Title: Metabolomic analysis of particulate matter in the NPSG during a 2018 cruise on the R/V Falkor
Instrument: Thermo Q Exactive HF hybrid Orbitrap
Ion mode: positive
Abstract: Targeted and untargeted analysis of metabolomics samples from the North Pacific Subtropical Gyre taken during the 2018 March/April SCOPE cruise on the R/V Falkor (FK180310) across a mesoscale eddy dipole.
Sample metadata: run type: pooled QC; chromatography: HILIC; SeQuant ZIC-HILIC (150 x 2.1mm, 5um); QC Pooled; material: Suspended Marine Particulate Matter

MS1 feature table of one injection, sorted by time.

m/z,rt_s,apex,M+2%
630.776,1281,1.3e5,-
677.776,1281,1.3e5,-
455.846,1281,1.1e5,-
488.843,1282,2.5e5,-
706.841,1282,2.2e5,-
317.917,1282,1.9e5,-
677.312,1282,1.9e5,-
895.785,1282,1.9e5,-
448.865,1282,1.7e5,-
660.780,1282,1.1e5,-
73.077,1282,9.6e4,-
861.781,1282,9.6e4,-
700.765,1283,2.2e5,-
780.837,1283,1.9e5,-
128.847,1283,1.7e5,-
237.110,1283,1.7e5,-
594.833,1283,1.5e5,-
743.750,1283,1.4e5,-
865.785,1283,1.1e5,-
90.977,1284,2.1e5,-
554.816,1284,1.9e5,-
435.855,1284,1.8e5,-
711.758,1285,2.2e5,-
593.807,1285,1.8e5,-
359.895,1285,1.2e5,-
143.049,1285,1.2e5,-
765.743,1285,1.1e5,-
866.759,1285,2.2e5,-
761.795,1285,2.0e5,-
334.899,1285,1.3e5,-
604.318,1285,1.2e5,-
128.845,1286,2.1e5,-
740.817,1286,2.0e5,-
731.761,1286,1.6e5,-
697.823,1286,1.5e5,-
60.064,1286,1.3e5,-
60.056,1287,1.8e5,-
171.099,1287,1.6e5,-
73.532,1287,1.5e5,-
315.937,1287,1.3e5,-
142.967,1287,1.1e5,-
92.037,1287,1.1e5,-
276.941,1287,9.6e4,-
837.729,1288,2.5e5,-
396.849,1288,2.2e5,-
537.874,1288,2.0e5,-
444.856,1288,1.5e5,-
386.888,1288,1.2e5,-
693.815,1288,1.2e5,-
648.817,1288,8.8e4,-
666.319,1289,2.0e5,-
227.414,1289,2.0e5,-
877.747,1289,1.7e5,-
152.949,1289,1.0e5,-
870.704,1290,2.3e5,-
622.358,1290,2.2e5,-
510.852,1290,1.6e5,-
444.906,1290,1.6e5,-
651.822,1290,1.4e5,-
876.276,1290,1.4e5,-
808.797,1290,1.3e5,-
64.987,1290,1.0e5,-
78.956,1291,2.2e5,-
146.093,1293,1.6e5,-
